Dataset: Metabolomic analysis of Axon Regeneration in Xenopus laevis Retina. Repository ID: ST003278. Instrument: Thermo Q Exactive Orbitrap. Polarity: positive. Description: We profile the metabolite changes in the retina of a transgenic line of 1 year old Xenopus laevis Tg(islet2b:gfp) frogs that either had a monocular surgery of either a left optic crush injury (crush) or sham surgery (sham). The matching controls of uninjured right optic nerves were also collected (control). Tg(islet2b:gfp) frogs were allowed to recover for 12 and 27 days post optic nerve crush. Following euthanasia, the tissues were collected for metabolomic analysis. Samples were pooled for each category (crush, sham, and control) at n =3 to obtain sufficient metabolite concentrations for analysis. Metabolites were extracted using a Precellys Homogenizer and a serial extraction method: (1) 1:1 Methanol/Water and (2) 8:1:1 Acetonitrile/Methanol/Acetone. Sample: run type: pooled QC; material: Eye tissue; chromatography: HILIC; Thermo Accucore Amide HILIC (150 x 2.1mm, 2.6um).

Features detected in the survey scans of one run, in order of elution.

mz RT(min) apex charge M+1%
118.0860 0.31 2.1e5 - -
144.9816 0.31 1.9e5 - -
228.2676 0.31 1.4e5 1 17
337.1448 0.31 1.2e5 1 24
240.1795 0.31 1.2e5 1 10
215.1245 0.31 1.1e5 - -
119.1177 0.31 1.1e5 - -
141.1381 0.31 9.4e4 1 8
208.1171 0.31 8.7e4 - -
153.1380 0.31 7.9e4 - -
195.1219 0.31 7.7e4 - -
212.1484 0.31 7.3e4 - -
173.0777 0.31 6.5e4 - -
256.2623 0.31 6.3e4 - -
233.0776 0.31 5.6e4 - -
129.1382 0.31 5.6e4 - -
296.2418 0.31 5.2e4 - -
301.0737 0.31 4.6e4 - -
251.1842 0.31 4.6e4 - -
255.1555 0.31 4.3e4 - -
90.9768 0.31 4.1e4 - -
158.1533 0.31 4.0e4 - -
462.2960 0.31 3.5e4 - -
116.1432 0.31 3.2e4 - -
250.2002 0.31 3.2e4 - -
155.1536 0.31 3.2e4 - -
205.1902 0.31 3.2e4 - -
285.2890 0.31 3.0e4 - -
188.1637 0.31 3.0e4 - -
156.0415 0.31 3.0e4 - -
210.1327 0.31 2.9e4 - -
305.1556 0.32 4.0e5 1 13
102.1278 0.32 3.9e5 1 8
324.1497 0.32 3.8e5 1 23
95.0606 0.32 3.8e5 - -
203.1746 0.32 3.8e5 1 10
118.1224 0.32 3.4e5 1 9
318.2908 0.32 3.3e5 1 19
103.0948 0.32 3.3e5 - -
69.0452 0.32 3.2e5 - -
132.1015 0.32 2.7e5 1 7
257.3020 0.32 2.6e5 1 9
273.1660 0.32 2.5e5 1 12
261.1297 0.32 2.5e5 1 11
155.1439 0.32 2.2e5 - -
277.1129 0.32 2.2e5 1 19
81.0451 0.32 2.0e5 - -
346.3088 0.32 1.9e5 1 24
111.0916 0.32 1.8e5 - -
365.1556 0.32 1.7e5 1 18
116.1068 0.32 1.7e5 - -
409.1816 0.32 1.6e5 1 17
493.3114 0.32 1.6e5 1 28
94.0653 0.32 1.5e5 - -
597.3373 0.32 1.5e5 1 44
587.2722 0.32 1.5e5 1 27
631.2983 0.32 1.4e5 1 26
553.3114 0.32 1.4e5 1 28
326.3766 0.32 1.3e5 1 26
123.0789 0.32 1.3e5 - -
100.1122 0.32 1.3e5 - -
675.3244 0.32 1.2e5 1 38
318.2778 0.32 1.2e5 1 23
89.1157 0.32 1.2e5 - -
372.2575 0.32 1.2e5 1 17
641.3636 0.32 1.2e5 1 43
105.1040 0.32 1.2e5 - -
313.1971 0.32 1.2e5 1 13
342.3351 0.32 1.1e5 1 30
242.2831 0.32 1.1e5 1 13
537.3376 0.32 1.1e5 1 34
321.1295 0.32 1.1e5 1 27
160.1325 0.32 1.1e5 - -
101.1075 0.32 1.1e5 - -
108.0807 0.32 1.1e5 - -
453.2077 0.32 1.0e5 - -
543.2463 0.32 1.0e5 1 27
106.0457 0.32 1.0e5 - -
270.2780 0.32 1.0e5 - -
719.3504 0.32 1.0e5 1 19
331.2075 0.32 9.9e4 - -
472.3612 0.32 9.8e4 - -
685.3897 0.32 9.7e4 1 39
106.0651 0.32 9.2e4 - -
296.2933 0.32 9.1e4 - -
483.2462 0.32 9.0e4 1 23
102.0551 0.32 8.9e4 - -
571.2983 0.32 8.7e4 1 26
449.2853 0.32 8.4e4 1 20
497.2336 0.32 8.0e4 - -
509.2854 0.32 8.0e4 1 23
146.9797 0.32 7.9e4 - -
366.2906 0.32 7.8e4 - -
371.0906 0.32 7.6e4 1 29
581.3635 0.32 7.2e4 1 36
615.3244 0.32 6.9e4 - -
114.1276 0.32 6.9e4 - -
368.4234 0.32 6.9e4 1 27
348.3245 0.32 6.9e4 - -
97.0762 0.32 6.9e4 - -
285.3269 0.32 6.8e4 - -
106.1112 0.32 6.8e4 - -
277.1037 0.32 6.7e4 - -
414.3347 0.32 6.5e4 - -
665.4636 0.32 6.3e4 - -
312.2882 0.32 6.3e4 - -
81.9882 0.32 6.3e4 - -
234.2036 0.32 6.1e4 - -
314.3038 0.32 6.0e4 - -
71.0734 0.32 6.0e4 - -
122.0961 0.32 5.9e4 - -
625.3896 0.32 5.9e4 - -
313.3197 0.32 5.8e4 1 28
150.1271 0.32 5.7e4 - -
270.3142 0.32 5.6e4 - -
481.2598 0.32 5.5e4 - -
202.1793 0.32 5.4e4 - -
387.0853 0.32 5.4e4 - -
763.3765 0.32 5.4e4 - -
368.3506 0.32 5.3e4 - -
127.1226 0.32 5.2e4 - -
729.4153 0.32 5.2e4 - -
91.0543 0.32 5.1e4 - -
405.0514 0.32 5.1e4 - -
183.1616 0.32 5.0e4 - -
659.3504 0.32 4.9e4 1 34
428.3351 0.32 4.8e4 - -
550.3481 0.32 4.7e4 1 41
340.3195 0.32 4.7e4 - -
374.3399 0.32 4.6e4 - -
541.2599 0.32 4.6e4 - -
193.1805 0.32 4.6e4 - -
254.2831 0.32 4.5e4 - -
330.3140 0.32 4.4e4 - -
302.2829 0.32 4.3e4 - -
445.3334 0.32 4.3e4 - -
136.1116 0.32 4.2e4 - -
312.3610 0.32 4.2e4 - -
174.1482 0.32 4.1e4 - -
405.2592 0.32 4.1e4 - -
703.3766 0.32 4.0e4 - -
132.0028 0.32 3.9e4 - -
439.2202 0.32 3.8e4 - -
172.1688 0.32 3.8e4 - -
120.0805 0.32 3.7e4 - -
499.2199 0.32 3.6e4 - -
121.9741 0.32 3.6e4 - -
807.4025 0.32 3.6e4 - -
144.1377 0.32 3.6e4 - -
434.2649 0.32 3.6e4 - -
528.2760 0.32 3.6e4 - -
104.9922 0.32 3.5e4 - -
495.0883 0.32 3.5e4 - -
114.0661 0.32 3.5e4 - -
71.0819 0.32 3.5e4 - -
389.2491 0.32 3.5e4 - -
529.2694 0.32 3.4e4 - -
228.2312 0.32 3.4e4 - -
75.0939 0.32 3.4e4 - -
350.1851 0.32 3.4e4 - -
280.2987 0.32 3.3e4 - -
669.4156 0.32 3.3e4 - -
604.4393 0.32 3.2e4 - -
479.0934 0.32 3.2e4 - -
743.4507 0.32 3.2e4 - -
200.2000 0.32 3.1e4 - -
268.2106 0.32 3.0e4 - -
169.1692 0.32 3.0e4 - -
329.2347 0.32 3.0e4 - -
276.2676 0.32 2.9e4 - -
284.3376 0.45 1.1e5 1 19
342.3349 0.45 9.5e4 - -
312.2880 0.45 8.3e4 1 17
675.3239 0.45 5.5e4 - -
685.3890 0.45 4.4e4 - -
368.3503 0.45 4.3e4 - -
330.3138 0.45 3.9e4 - -
633.2945 0.45 3.3e4 - -
258.2778 0.45 3.1e4 - -
632.3013 0.45 2.9e4 - -
576.4080 0.46 2.0e5 1 32
532.3820 0.46 1.8e5 1 31
566.3429 0.46 1.5e5 1 34
488.3558 0.46 1.2e5 1 28
654.3949 0.46 1.1e5 - -
372.2573 0.46 8.5e4 1 18
698.4210 0.46 8.3e4 - -
444.3298 0.46 6.9e4 - -
742.4469 0.46 4.2e4 - -
656.3911 0.46 4.1e4 1 32
416.2834 0.46 3.8e4 1 19
285.3267 0.46 3.8e4 1 25
374.3398 0.46 3.5e4 - -
344.2262 0.48 2.8e5 - -
324.1496 0.48 1.8e5 1 18
328.2313 0.48 1.4e5 1 15
337.1447 0.48 1.2e5 1 20
522.3169 0.48 1.1e5 - -
240.1794 0.48 1.1e5 1 9
208.1170 0.48 8.9e4 - -
472.3610 0.48 5.9e4 1 27
478.2909 0.48 5.9e4 1 29
308.2417 0.48 5.8e4 1 16
173.0777 0.48 5.2e4 - -
313.3196 0.48 4.4e4 - -
296.2417 0.48 4.4e4 - -
338.2591 0.48 4.3e4 1 25
506.3220 0.48 4.0e4 1 39
336.2726 0.48 3.9e4 - -
516.3871 0.48 3.5e4 1 38
285.2888 0.48 3.4e4 - -
524.3138 0.48 3.3e4 - -
250.2002 0.48 3.3e4 - -
550.3479 0.48 3.2e4 - -
148.0961 0.48 3.0e4 - -
139.1224 0.50 3.9e5 1 8
300.3245 0.50 3.8e5 1 20
282.3142 0.50 3.8e5 1 20
217.1037 0.50 3.8e5 1 7
233.2001 0.50 3.5e5 1 16
118.1224 0.50 3.5e5 - -
125.1069 0.50 3.4e5 1 6
360.3606 0.50 3.3e5 1 25
203.1745 0.50 3.1e5 1 10
353.1436 0.50 3.1e5 - -
132.1014 0.50 3.1e5 1 6
261.1296 0.50 2.9e5 1 9
305.1555 0.50 2.9e5 1 13
273.1659 0.50 2.8e5 1 11
300.2003 0.50 2.8e5 1 11
318.2906 0.50 2.6e5 1 21
155.1438 0.50 2.5e5 - -
118.0860 0.50 2.2e5 - -
144.9815 0.50 2.0e5 - -
116.1067 0.50 1.7e5 - -
196.2051 0.50 1.6e5 - -
277.1127 0.50 1.6e5 1 16
346.3086 0.50 1.5e5 1 24
228.2675 0.50 1.5e5 1 16
141.1380 0.50 1.3e5 - -
111.0915 0.50 1.2e5 - -
130.1586 0.50 1.2e5 - -
119.1176 0.50 1.2e5 - -
365.1554 0.50 1.1e5 1 16
160.1325 0.50 1.1e5 - -
313.1969 0.50 1.1e5 1 12
326.3765 0.50 1.0e5 1 22
153.1379 0.50 1.0e5 - -
321.1293 0.50 9.9e4 1 18
215.1244 0.50 9.8e4 1 11
318.2776 0.50 9.6e4 1 23
195.1218 0.50 9.1e4 - -
242.2830 0.50 9.0e4 - -
587.2718 0.50 8.7e4 1 30
493.3111 0.50 8.7e4 1 30
631.2979 0.50 8.6e4 - -
331.2074 0.50 8.5e4 - -
146.9797 0.50 8.5e4 - -
409.1813 0.50 8.5e4 1 19
296.2932 0.50 8.3e4 - -
597.3369 0.50 8.2e4 - -
270.2778 0.50 8.2e4 - -
553.3109 0.50 8.2e4 - -
129.1382 0.50 7.7e4 - -
233.0775 0.50 7.5e4 - -
127.1225 0.50 7.3e4 - -
150.1271 0.50 7.1e4 - -
453.2073 0.50 7.0e4 - -
641.3629 0.50 6.9e4 1 30
90.9768 0.50 6.9e4 - -
277.1036 0.50 6.8e4 - -
122.0961 0.50 6.6e4 - -
527.2721 0.50 6.6e4 - -
212.1483 0.50 6.5e4 - -
251.1841 0.50 6.1e4 - -
449.2850 0.50 6.0e4 1 24
543.2459 0.50 5.9e4 - -
371.0904 0.50 5.7e4 1 26
114.1275 0.50 5.5e4 - -
239.1478 0.50 5.5e4 - -
314.3037 0.50 5.4e4 - -
132.0027 0.50 5.3e4 - -
366.2904 0.50 5.2e4 1 24
368.4232 0.50 5.1e4 - -
136.1115 0.50 5.1e4 - -
202.1792 0.50 5.1e4 - -
255.1554 0.50 5.0e4 - -
301.0736 0.50 5.0e4 - -
270.3141 0.50 4.9e4 - -
158.1533 0.50 4.8e4 - -
483.2460 0.50 4.8e4 - -
104.9922 0.50 4.7e4 - -
509.2851 0.50 4.7e4 - -
497.2332 0.50 4.7e4 - -
719.3499 0.50 4.6e4 - -
348.3244 0.50 4.6e4 - -
188.1636 0.50 4.5e4 - -
91.0542 0.50 4.1e4 - -
120.0805 0.50 4.1e4 - -
183.1615 0.50 4.1e4 - -
155.1535 0.50 4.0e4 - -
121.9740 0.50 3.9e4 - -
340.3193 0.50 3.8e4 - -
174.1481 0.50 3.7e4 - -
193.1804 0.50 3.7e4 - -
172.1688 0.50 3.7e4 - -
414.3344 0.50 3.6e4 - -
387.0851 0.50 3.5e4 - -
302.2828 0.50 3.5e4 - -
156.0414 0.50 3.5e4 - -
144.1377 0.50 3.4e4 - -
729.4152 0.50 3.4e4 - -
272.2933 0.50 3.3e4 - -
254.2829 0.50 3.3e4 - -
228.2312 0.50 3.3e4 - -
140.0676 0.50 3.2e4 - -
312.3609 0.50 3.1e4 - -
169.1691 0.50 3.1e4 - -
222.1690 0.50 3.1e4 - -
186.1844 0.50 3.0e4 - -
205.1902 0.50 3.0e4 - -
499.2197 0.50 2.9e4 - -
87.0999 0.53 3.9e5 - -
102.1277 0.53 2.2e5 - -
103.0947 0.53 1.7e5 - -
95.0604 0.53 1.4e5 - -
123.0787 0.53 1.0e5 - -
104.1085 0.53 1.0e5 - -
100.1121 0.53 8.6e4 - -
81.0450 0.53 8.0e4 - -
94.0652 0.53 7.4e4 - -
106.0650 0.53 5.1e4 - -
108.0806 0.53 5.0e4 - -
69.0452 0.53 4.8e4 - -
97.0761 0.53 4.5e4 - -
103.0947 0.58 1.5e5 - -
104.1088 0.58 1.1e5 - -
352.1807 0.61 4.3e5 1 24
324.1496 0.61 1.7e5 1 24
328.2314 0.61 1.2e5 - -
240.1795 0.61 8.0e4 - -
69.0452 0.61 5.6e4 - -
506.3221 0.61 4.3e4 - -
389.2556 0.61 3.9e4 - -
296.2418 0.61 3.6e4 - -
336.2727 0.61 3.3e4 - -
516.3872 0.62 4.2e4 1 29
345.2296 0.62 3.8e4 - -
610.3690 0.64 1.6e5 1 36
620.4341 0.64 1.5e5 1 37
664.4601 0.64 8.5e4 - -
372.2574 0.64 7.8e4 - -
416.2834 0.64 5.8e4 1 16
655.3984 0.64 5.1e4 - -
699.4245 0.64 3.6e4 - -
460.3094 0.64 3.1e4 - -
560.4132 0.64 2.9e4 1 40
95.0605 0.65 1.6e5 - -
75.1002 0.65 1.4e5 - -
81.0450 0.65 7.3e4 - -
100.1121 0.68 1.0e5 - -
123.0787 0.68 9.7e4 - -
94.0652 0.68 9.1e4 - -
105.1039 0.68 7.7e4 - -
101.1074 0.68 7.2e4 - -
89.1156 0.68 7.1e4 - -
106.0650 0.68 7.0e4 - -
108.0806 0.68 6.2e4 - -
97.0761 0.68 4.9e4 - -
763.3757 0.68 3.1e4 - -
217.1037 0.70 3.9e5 1 7
263.0877 0.70 3.6e5 1 16
300.3246 0.70 3.3e5 1 22
118.1224 0.70 3.3e5 - -
233.2002 0.70 3.1e5 1 14
125.1070 0.70 3.1e5 1 6
139.1224 0.70 3.0e5 - -
118.0860 0.70 2.9e5 - -
282.3142 0.70 2.9e5 1 17
132.1014 0.70 2.9e5 - -
305.1556 0.70 2.7e5 - -
203.1745 0.70 2.6e5 1 9
155.1438 0.70 2.5e5 - -
273.1659 0.70 2.4e5 1 13
261.1296 0.70 2.3e5 1 8
318.2907 0.70 2.0e5 - -
144.9815 0.70 1.8e5 - -
116.1068 0.70 1.7e5 - -
119.1176 0.70 1.5e5 - -
90.9768 0.70 1.4e5 - -
228.2676 0.70 1.4e5 - -
346.3087 0.70 1.3e5 1 24
141.1380 0.70 1.3e5 - -
337.1447 0.70 1.2e5 - -
215.1244 0.70 1.2e5 - -
111.0915 0.70 1.1e5 - -
277.1128 0.70 1.1e5 1 19
195.1219 0.70 1.1e5 - -
160.1325 0.70 1.1e5 - -
208.1170 0.70 9.5e4 - -
